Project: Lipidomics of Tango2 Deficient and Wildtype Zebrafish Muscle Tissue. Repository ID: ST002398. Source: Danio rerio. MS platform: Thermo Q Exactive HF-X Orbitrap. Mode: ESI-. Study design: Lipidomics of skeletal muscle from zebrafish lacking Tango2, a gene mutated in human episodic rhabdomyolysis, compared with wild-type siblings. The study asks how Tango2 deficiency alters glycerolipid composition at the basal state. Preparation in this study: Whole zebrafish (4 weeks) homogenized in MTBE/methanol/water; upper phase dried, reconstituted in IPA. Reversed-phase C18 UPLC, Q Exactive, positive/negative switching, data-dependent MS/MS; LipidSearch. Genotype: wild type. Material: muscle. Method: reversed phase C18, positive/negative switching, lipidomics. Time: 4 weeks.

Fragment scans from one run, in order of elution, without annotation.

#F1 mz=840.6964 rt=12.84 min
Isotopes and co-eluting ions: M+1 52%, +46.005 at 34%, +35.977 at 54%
59.0128, 100.0 | 60.9404, 7.5 | 60.9434, 18.9 | 71.0130, 45.6 | 78.9580, 31.2 | 85.0283, 8.1 | 89.0236, 75.2 | 101.0236, 31.3 | 113.0237, 19.7 | 119.0344, 20.4 | 152.9950, 8.6 | 168.0428, 14.9 | 294.2802, 8.3 | 660.6357, 13.2 | 702.5059, 9.8

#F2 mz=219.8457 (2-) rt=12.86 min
60.9426, 0.8 | 129.8667, 1.2 | 143.8983, 0.6 | 159.8931, 1.1 | 160.8416, 11.0 | 184.8759, 1.4 | 201.8349, 2.5 | 201.8804, 0.7 | 202.8871, 1.1 | 219.8455, 100.0

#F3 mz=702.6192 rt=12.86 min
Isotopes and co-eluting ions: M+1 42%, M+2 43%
50.9116, 52.1 | 60.9436, 100.0 | 152.9949, 70.0 | 221.1046, 57.3 | 283.2662, 97.2

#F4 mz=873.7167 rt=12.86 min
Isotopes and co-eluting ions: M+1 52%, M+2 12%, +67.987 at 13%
60.9382, 11.9 | 61.9873, 81.4 | 71.0128, 10.9 | 78.9581, 100.0 | 89.0236, 24.2 | 136.1691, 7.4 | 168.0425, 84.9 | 281.8754, 10.5 | 301.7079, 20.5 | 317.9095, 8.3 | 416.6801, 8.5 | 453.4132, 9.4 | 701.7125, 11.7 | 701.8266, 9.8 | 813.6820, 39.1

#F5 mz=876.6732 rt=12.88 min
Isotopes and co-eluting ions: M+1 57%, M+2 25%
60.9427, 18.2 | 61.9874, 27.5 | 89.0237, 22.3 | 101.0239, 12.0 | 241.2206, 13.6 | 255.2330, 100.0 | 265.3169, 10.9 | 353.3433, 36.2 | 726.9633, 12.2

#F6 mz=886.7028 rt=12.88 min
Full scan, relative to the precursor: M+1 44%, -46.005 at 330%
62.9314, 47.3 | 71.0130, 69.2 | 89.0235, 100.0 | 101.0235, 59.9 | 380.1237, 49.7 | 701.9965, 81.6 | 770.5675, 50.8 | 781.4012, 49.7

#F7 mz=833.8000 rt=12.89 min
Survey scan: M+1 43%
60.9409, 28.1 | 73.0287, 16.0 | 78.9579, 29.2 | 152.9946, 51.1 | 180.0746, 18.3 | 274.9267, 14.7 | 283.2662, 100.0 | 419.2564, 21.1 | 702.2407, 27.4 | 815.7844, 22.4

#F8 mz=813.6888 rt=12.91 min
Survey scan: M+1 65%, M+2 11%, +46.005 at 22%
60.9433, 8.5 | 78.9580, 100.0 | 168.0426, 75.3 | 595.2831, 3.1 | 643.2741, 3.6 | 703.2430, 3.8 | 813.6837, 30.1

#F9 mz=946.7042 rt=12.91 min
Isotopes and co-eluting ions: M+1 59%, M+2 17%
72.0837, 10.8 | 96.9591, 55.7 | 197.0642, 13.0 | 219.0931, 50.0 | 726.3728, 12.2 | 872.6641, 12.8 | 946.7032, 100.0

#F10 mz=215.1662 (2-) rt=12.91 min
60.5880, 3.1 | 116.9948, 8.1 | 125.8725, 100.0 | 126.8809, 5.7 | 128.9947, 7.2 | 135.7586, 2.5 | 153.1274, 4.6 | 154.8221, 2.4 | 157.8624, 31.4 | 159.0422, 6.5 | 164.9963, 4.2 | 166.9924, 22.6 | 169.7982, 2.8 | 170.8703, 4.1 | 182.8595, 30.5 | 186.9995, 3.7 | 194.9870, 34.0 | 195.0064, 8.1 | 197.1173, 4.1 | 215.1655, 4.9 | 219.0719, 5.7 | 219.0975, 9.2

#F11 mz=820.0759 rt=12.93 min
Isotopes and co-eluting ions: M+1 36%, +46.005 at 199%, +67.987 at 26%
78.9580, 11.1 | 112.0456, 11.4 | 165.1638, 10.4 | 219.0867, 21.9 | 219.1128, 28.8 | 820.0734, 100.0

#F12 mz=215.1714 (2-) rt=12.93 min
54.3824, 3.4 | 55.2569, 2.9 | 59.1787, 3.5 | 60.9404, 4.8 | 60.9436, 6.0 | 67.1947, 2.7 | 83.1847, 2.6 | 114.0678, 2.7 | 116.9952, 4.8 | 125.8724, 100.0 | 126.8806, 7.5 | 128.9954, 12.9 | 153.1284, 6.4 | 157.8621, 27.4 | 159.0428, 7.9 | 166.9927, 23.5 | 167.0099, 5.4 | 170.8705, 6.0 | 182.8589, 29.4 | 186.8977, 3.8 | 194.9876, 38.2 | 195.0076, 8.3

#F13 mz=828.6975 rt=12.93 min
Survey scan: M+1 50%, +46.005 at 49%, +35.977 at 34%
59.0128, 55.7 | 60.9455, 18.5 | 71.0129, 21.7 | 82.0302, 5.6 | 89.0234, 54.6 | 97.0911, 5.7 | 101.0230, 29.8 | 113.0237, 9.7 | 119.0344, 14.2 | 215.0066, 9.6 | 215.0319, 100.0 | 229.1232, 6.0 | 237.2455, 6.3 | 237.2761, 6.6 | 281.2485, 6.9 | 781.3119, 6.6

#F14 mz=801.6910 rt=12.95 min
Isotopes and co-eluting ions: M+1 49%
78.9581, 100.0 | 168.0429, 77.1 | 208.0925, 6.8

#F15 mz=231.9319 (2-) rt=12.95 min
60.9406, 5.9 | 84.9377, 27.1 | 85.9454, 10.9 | 99.9249, 93.4 | 100.9327, 43.2 | 113.9405, 10.6 | 115.9200, 63.8 | 116.9278, 52.6 | 127.8695, 44.2 | 128.9273, 7.1 | 129.9355, 38.7 | 142.9436, 41.4 | 143.9515, 59.7 | 144.9224, 21.9 | 147.9464, 15.9 | 157.9305, 12.3 | 159.8588, 11.1 | 160.0453, 7.2 | 175.9415, 100.0 | 186.9339, 53.0 | 187.9418, 65.5 | 218.9245, 9.5

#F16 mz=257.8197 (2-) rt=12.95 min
219.8455, 46.9 | 221.8425, 100.0 | 257.8208, 2.6

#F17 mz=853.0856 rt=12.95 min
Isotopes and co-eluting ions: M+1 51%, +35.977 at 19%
59.9200, 14.6 | 60.9372, 19.4 | 60.9401, 31.5 | 78.9584, 17.6 | 84.1134, 17.2 | 213.0146, 18.3 | 217.8070, 15.8 | 350.4249, 16.7 | 371.9833, 18.4 | 516.1393, 18.7 | 666.6510, 16.5 | 701.5444, 27.5 | 853.0875, 100.0

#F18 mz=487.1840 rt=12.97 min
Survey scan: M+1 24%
60.9458, 4.7 | 61.0617, 2.6 | 73.0397, 70.1 | 85.0397, 7.6 | 152.9266, 2.6 | 153.0637, 2.9 | 173.0578, 8.1 | 215.0295, 27.1 | 215.0557, 16.1 | 259.1069, 100.0 | 259.1379, 5.2 | 313.1203, 2.8 | 341.0760, 2.4 | 386.9877, 3.1 | 446.9892, 2.8 | 466.9902, 3.3 | 487.1831, 54.5

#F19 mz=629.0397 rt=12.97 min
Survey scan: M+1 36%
60.9418, 2.7 | 60.9454, 3.7 | 153.1811, 1.3 | 188.1074, 1.5 | 214.9698, 1.9 | 214.9962, 2.6 | 215.0309, 12.5 | 215.0644, 2.7 | 252.1523, 1.4 | 585.2945, 1.5 | 609.0314, 3.0 | 629.0396, 100.0

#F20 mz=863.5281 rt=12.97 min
60.9412, 18.8 | 60.9445, 20.4 | 62.0132, 10.1 | 85.8986, 8.9 | 113.9927, 10.5 | 123.0270, 11.0 | 206.0196, 10.1 | 213.0152, 26.6 | 215.0413, 59.0 | 215.0680, 100.0 | 308.9282, 9.8 | 312.1051, 11.1 | 357.0889, 10.3 | 850.9129, 12.1

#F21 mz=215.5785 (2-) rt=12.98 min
60.5867, 2.3 | 61.9872, 2.0 | 116.9951, 3.5 | 122.8934, 2.6 | 125.8724, 100.0 | 126.8800, 6.3 | 128.9950, 4.3 | 153.1278, 2.8 | 157.8626, 28.6 | 159.0414, 4.0 | 166.9924, 9.0 | 170.8698, 4.4 | 182.8597, 10.1 | 194.9870, 14.2 | 195.0061, 3.6 | 197.1184, 3.9 | 201.8659, 2.6 | 219.0875, 6.1

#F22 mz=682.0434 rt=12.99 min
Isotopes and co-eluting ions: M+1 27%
60.9416, 6.3 | 60.9447, 3.9 | 62.9529, 2.8 | 63.0036, 2.7 | 92.9945, 4.7 | 143.0107, 17.0 | 213.0144, 34.0 | 229.0091, 7.3 | 239.0106, 4.7 | 248.8414, 3.3 | 301.7088, 6.6 | 453.0339, 100.0 | 650.0533, 7.8 | 682.0435, 43.0

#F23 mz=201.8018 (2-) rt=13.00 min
159.8933, 28.9 | 164.8356, 100.0 | 166.8327, 30.6 | 201.8019, 82.6 | 219.8456, 2.8

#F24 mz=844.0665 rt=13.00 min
59.0124, 38.3 | 60.9394, 100.0 | 90.1123, 36.7 | 525.8362, 42.1 | 582.7243, 54.4 | 701.8946, 86.5

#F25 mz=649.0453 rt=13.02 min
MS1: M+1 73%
60.9408, 1.7 | 60.9437, 2.7 | 88.9275, 1.1 | 94.1152, 1.3 | 213.0151, 3.7 | 301.7053, 2.4 | 347.0133, 2.5 | 367.0191, 1.5 | 387.0226, 1.8 | 434.0276, 1.9 | 435.0223, 19.1 | 436.0247, 1.7 | 580.0441, 1.8 | 629.0413, 2.2 | 649.0462, 100.0

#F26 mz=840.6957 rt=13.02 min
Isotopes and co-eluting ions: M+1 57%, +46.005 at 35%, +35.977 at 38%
59.0128, 75.1 | 60.9372, 21.0 | 60.9403, 56.8 | 71.0127, 38.0 | 89.0234, 100.0 | 101.0234, 44.2 | 104.9253, 20.3 | 119.0342, 31.5 | 152.9942, 23.6 | 286.2329, 23.8 | 592.5524, 27.1 | 702.5637, 28.5

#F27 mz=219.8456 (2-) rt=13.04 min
60.9415, 0.7 | 129.8665, 1.6 | 143.8980, 0.7 | 158.8858, 0.6 | 159.8931, 1.2 | 160.8416, 11.6 | 184.8763, 1.2 | 201.8346, 2.5 | 201.8791, 0.8 | 202.8867, 1.4 | 219.8455, 100.0

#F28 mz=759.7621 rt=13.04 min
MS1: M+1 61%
60.9422, 8.6 | 61.9872, 2.8 | 67.9476, 3.6 | 84.0947, 2.6 | 103.9193, 10.0 | 125.8725, 33.0 | 138.9852, 2.9 | 141.8675, 12.3 | 142.8753, 56.6 | 149.9045, 5.2 | 157.8633, 5.8 | 175.9203, 9.0 | 185.1135, 2.8 | 299.9631, 3.0 | 489.2697, 4.6 | 702.3871, 6.0 | 759.7616, 100.0

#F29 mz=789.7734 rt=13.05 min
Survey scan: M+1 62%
60.9375, 6.8 | 60.9405, 13.5 | 78.9580, 11.1 | 152.9955, 7.6 | 281.2484, 13.4 | 283.2660, 26.9 | 284.2683, 10.5 | 301.7029, 23.4 | 603.8167, 7.3 | 701.5847, 15.1 | 771.7619, 22.1 | 789.7722, 100.0

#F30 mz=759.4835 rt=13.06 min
82.8813, 8.4 | 103.9193, 20.5 | 114.8820, 6.5 | 125.8728, 62.9 | 141.8671, 32.7 | 142.8752, 100.0 | 157.8629, 14.0 | 159.8762, 11.3 | 175.9207, 9.8 | 215.7611, 89.9 | 301.7074, 14.6 | 740.5809, 8.8 | 759.4902, 28.7

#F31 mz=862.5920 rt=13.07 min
60.9395, 100.0 | 79.9428, 40.5 | 213.0148, 82.7 | 264.1530, 36.8 | 701.9624, 80.7

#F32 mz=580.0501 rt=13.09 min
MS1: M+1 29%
60.9433, 1.5 | 77.8922, 0.6 | 103.9628, 0.6 | 301.7040, 1.3 | 347.0309, 0.8 | 367.0353, 8.0 | 491.0492, 1.2 | 559.0366, 1.8 | 560.0440, 2.1 | 573.4670, 0.7 | 580.0504, 100.0

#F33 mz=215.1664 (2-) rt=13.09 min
60.9421, 9.0 | 60.9981, 3.7 | 77.0709, 3.4 | 82.7375, 3.5 | 100.5122, 3.2 | 110.0962, 3.2 | 116.9944, 5.6 | 122.8939, 3.9 | 125.0968, 3.9 | 125.8724, 100.0 | 126.8800, 5.6 | 128.9955, 10.1 | 153.1277, 4.9 | 157.8625, 34.5 | 159.0415, 6.9 | 166.9925, 22.5 | 170.8712, 5.2 | 182.8592, 26.0 | 194.9873, 36.7 | 195.0068, 10.2 | 197.1178, 7.2 | 215.1651, 5.0

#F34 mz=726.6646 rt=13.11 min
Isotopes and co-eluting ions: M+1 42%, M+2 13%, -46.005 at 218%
60.9436, 43.9 | 64.8832, 17.7 | 69.8877, 18.6 | 186.0068, 20.5 | 212.0979, 19.5 | 252.0103, 22.1 | 269.2514, 21.5 | 281.2501, 81.4 | 301.7082, 37.8 | 310.9076, 19.1 | 340.1646, 17.4 | 366.3745, 28.9 | 367.3593, 51.4 | 408.3885, 34.2 | 410.4005, 77.5 | 422.4010, 76.5 | 520.7607, 20.3 | 655.7017, 21.0 | 680.6523, 100.0 | 702.7570, 38.3

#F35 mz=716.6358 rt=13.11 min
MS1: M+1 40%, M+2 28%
60.9415, 59.6 | 60.9446, 100.0 | 98.1099, 44.1 | 171.9436, 50.1 | 678.4496, 59.6 | 703.3901, 79.8

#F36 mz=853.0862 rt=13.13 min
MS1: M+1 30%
60.9436, 47.0 | 78.9579, 55.8 | 168.0428, 39.1 | 463.9141, 17.3 | 702.1754, 36.5 | 763.3237, 18.7 | 842.8052, 20.0 | 853.0843, 100.0

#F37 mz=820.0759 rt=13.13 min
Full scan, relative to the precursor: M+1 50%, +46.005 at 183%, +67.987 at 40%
60.9413, 29.6 | 60.9447, 30.8 | 84.1197, 15.2 | 702.6041, 22.0 | 820.0767, 100.0

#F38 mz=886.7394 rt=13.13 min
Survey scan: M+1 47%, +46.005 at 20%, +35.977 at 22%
71.0127, 29.7 | 76.9848, 24.6 | 89.0233, 100.0 | 93.1164, 24.2 | 101.0232, 48.3 | 119.0344, 38.8 | 365.3781, 37.4 | 399.6642, 27.9 | 466.4308, 39.5 | 749.0882, 29.5

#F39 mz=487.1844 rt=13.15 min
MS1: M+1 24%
60.9465, 7.3 | 73.0398, 71.0 | 85.0396, 7.3 | 173.0580, 7.1 | 215.0212, 4.1 | 215.0465, 39.0 | 259.1070, 100.0 | 304.2173, 2.7 | 426.9864, 4.6 | 446.9909, 2.8 | 466.9982, 2.7 | 487.1835, 79.9

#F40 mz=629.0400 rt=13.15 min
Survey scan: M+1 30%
60.9429, 2.8 | 112.0177, 1.7 | 140.8733, 1.7 | 214.9708, 1.7 | 214.9982, 3.3 | 215.0325, 13.7 | 215.0658, 2.7 | 215.1503, 1.5 | 268.8753, 1.3 | 501.0203, 1.6 | 629.0400, 100.0

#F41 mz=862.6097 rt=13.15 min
60.9417, 40.3 | 60.9447, 64.6 | 132.1552, 30.7 | 213.0147, 100.0 | 311.2600, 32.7 | 319.0968, 37.8 | 358.2737, 33.5 | 435.0205, 43.8 | 740.8831, 49.9 | 820.2036, 35.5

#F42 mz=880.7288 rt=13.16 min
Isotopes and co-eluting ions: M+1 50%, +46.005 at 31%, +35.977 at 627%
62.0328, 20.7 | 68.8830, 19.4 | 70.0309, 21.7 | 70.9807, 19.9 | 71.0130, 54.2 | 89.0235, 100.0 | 101.0236, 47.1 | 119.0344, 22.1 | 219.0766, 55.2 | 219.1019, 53.4 | 561.3287, 22.0 | 701.2578, 29.0

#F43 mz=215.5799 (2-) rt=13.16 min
60.5883, 2.9 | 99.9249, 2.2 | 122.8934, 3.3 | 125.8725, 100.0 | 126.8800, 6.9 | 127.8697, 2.7 | 128.9945, 4.8 | 153.1278, 3.8 | 157.8627, 26.9 | 159.0424, 4.3 | 166.9922, 10.3 | 170.8704, 3.9 | 174.9573, 2.1 | 182.8601, 11.8 | 194.9875, 20.1 | 195.0063, 3.5 | 197.1175, 4.3 | 219.0822, 8.6

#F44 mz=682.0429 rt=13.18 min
60.9404, 4.1 | 60.9435, 7.5 | 92.9946, 4.5 | 143.0110, 16.9 | 213.0146, 39.8 | 229.0102, 4.0 | 239.0116, 3.9 | 281.2496, 11.9 | 282.2531, 10.9 | 366.3749, 4.5 | 367.3609, 5.6 | 368.3635, 8.4 | 409.3852, 4.5 | 410.4017, 9.0 | 411.4045, 12.2 | 415.4482, 3.8 | 422.3983, 5.1 | 423.4065, 9.1 | 453.0333, 100.0 | 604.4778, 4.6 | 650.0559, 7.5 | 682.0436, 51.9

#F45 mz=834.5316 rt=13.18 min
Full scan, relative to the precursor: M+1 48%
60.0028, 8.0 | 60.9413, 8.8 | 60.9443, 22.0 | 75.8719, 9.0 | 78.9582, 30.0 | 93.0945, 8.9 | 152.9953, 55.3 | 283.2649, 100.0 | 301.7098, 16.9 | 327.2370, 16.6 | 382.9886, 9.7 | 383.0672, 9.3 | 396.2643, 9.3 | 419.2610, 12.8 | 659.4142, 9.2 | 702.5600, 13.5

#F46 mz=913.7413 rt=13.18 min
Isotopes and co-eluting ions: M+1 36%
78.9582, 100.0 | 168.0433, 88.7 | 218.9926, 62.3 | 789.9675, 18.6 | 853.7114, 59.9

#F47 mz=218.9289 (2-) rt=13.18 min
60.5784, 13.1 | 61.9873, 12.2 | 132.9900, 19.5 | 153.4785, 7.9 | 154.9916, 10.1 | 158.8929, 12.8 | 159.8930, 11.6 | 160.8418, 100.0 | 166.8655, 8.4 | 170.9869, 31.8 | 174.9898, 79.9 | 175.0368, 12.5 | 178.9925, 33.3 | 179.0094, 8.2 | 190.9926, 20.2 | 198.9831, 40.5 | 198.9993, 57.7 | 201.8353, 27.9

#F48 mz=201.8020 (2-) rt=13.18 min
159.8933, 17.4 | 164.8357, 100.0 | 166.8328, 31.1 | 201.8019, 84.4

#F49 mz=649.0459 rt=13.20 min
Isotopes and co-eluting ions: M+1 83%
136.0537, 1.2 | 194.2122, 1.2 | 213.0151, 3.3 | 215.9692, 11.9 | 237.2227, 1.6 | 251.2386, 3.6 | 263.2372, 1.4 | 275.7745, 1.1 | 277.2554, 1.8 | 335.3324, 2.1 | 347.0130, 2.7 | 353.3465, 1.5 | 367.0182, 1.5 | 378.3740, 7.7 | 379.3791, 1.3 | 387.0254, 2.3 | 392.3903, 5.3 | 435.0230, 20.1 | 580.0530, 2.5 | 616.0843, 1.3 | 629.0399, 2.6 | 649.0463, 100.0

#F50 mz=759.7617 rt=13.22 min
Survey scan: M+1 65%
60.9422, 10.8 | 60.9452, 5.4 | 66.9705, 6.0 | 701.4631, 6.2 | 759.7625, 100.0

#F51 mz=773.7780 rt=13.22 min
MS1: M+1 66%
57.9224, 8.1 | 60.8865, 9.0 | 60.9403, 8.1 | 60.9438, 22.5 | 78.9584, 8.8 | 103.9195, 7.8 | 125.8731, 11.1 | 142.8757, 24.9 | 148.1264, 9.9 | 420.9000, 9.9 | 432.3297, 9.4 | 701.0923, 9.3 | 773.7801, 100.0

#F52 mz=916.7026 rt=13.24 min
65.0023, 10.8 | 110.0153, 9.4 | 182.1548, 11.5 | 215.7700, 100.0 | 281.2492, 56.7 | 301.7084, 12.5 | 367.3578, 16.8 | 636.1754, 12.2

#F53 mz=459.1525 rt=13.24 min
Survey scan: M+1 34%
218.9620, 5.4 | 218.9876, 3.6 | 245.0910, 100.0 | 438.9853, 2.2 | 459.1528, 28.4

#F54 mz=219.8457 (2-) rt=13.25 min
129.8665, 2.0 | 143.8980, 1.0 | 158.8856, 0.8 | 159.8942, 1.7 | 160.8416, 13.0 | 160.8917, 0.6 | 184.8760, 1.1 | 187.8891, 0.6 | 201.8346, 2.3 | 201.8793, 0.9 | 202.8864, 1.6 | 219.8455, 100.0

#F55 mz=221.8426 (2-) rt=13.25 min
60.6217, 0.6 | 99.9247, 0.9 | 115.9194, 0.6 | 118.8985, 0.6 | 121.0281, 1.2 | 136.4142, 0.6 | 145.8991, 0.6 | 154.9920, 1.5 | 161.8936, 0.9 | 162.8386, 14.1 | 176.8366, 3.5 | 177.0350, 0.7 | 186.8738, 1.0 | 202.8878, 0.8 | 203.8316, 2.0 | 203.8758, 0.7 | 204.8835, 0.9 | 218.0992, 2.2 | 218.1249, 0.9 | 219.8450, 0.8 | 221.8426, 100.0 | 239.8529, 0.6

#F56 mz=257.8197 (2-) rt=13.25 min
218.0994, 2.5 | 219.8456, 45.8 | 221.8425, 100.0 | 257.8198, 3.3

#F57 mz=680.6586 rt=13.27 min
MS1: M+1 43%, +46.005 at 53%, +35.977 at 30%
60.8957, 11.0 | 77.1053, 7.0 | 110.0651, 8.1 | 143.0090, 11.7 | 152.8026, 8.2 | 164.1379, 7.9 | 213.0140, 14.7 | 215.1637, 100.0 | 215.1896, 16.8 | 229.8813, 8.4 | 267.2334, 15.0 | 281.2492, 13.5 | 295.2637, 9.9 | 381.3733, 10.9 | 408.3815, 11.0 | 410.3991, 17.8 | 422.4005, 22.9 | 436.4126, 12.5 | 452.0359, 51.8 | 467.0102, 9.3 | 680.6577, 25.4

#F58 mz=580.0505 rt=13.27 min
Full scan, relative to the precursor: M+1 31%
60.9425, 1.6 | 166.8539, 0.6 | 179.9933, 0.7 | 367.0359, 7.5 | 491.0470, 1.2 | 559.0341, 1.9 | 560.0423, 1.9 | 580.0505, 100.0

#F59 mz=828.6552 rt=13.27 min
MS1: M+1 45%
60.9425, 20.8 | 66.9519, 8.5 | 78.9580, 100.0 | 103.0818, 7.4 | 168.0428, 59.9 | 281.2486, 89.8 | 367.3589, 21.1 | 680.7294, 8.2 | 703.1340, 11.0 | 703.2645, 10.1 | 768.4336, 9.0

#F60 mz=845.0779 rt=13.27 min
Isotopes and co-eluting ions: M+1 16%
60.9409, 62.1 | 160.8429, 33.2 | 330.8966, 31.3 | 703.2427, 71.5 | 845.0739, 100.0
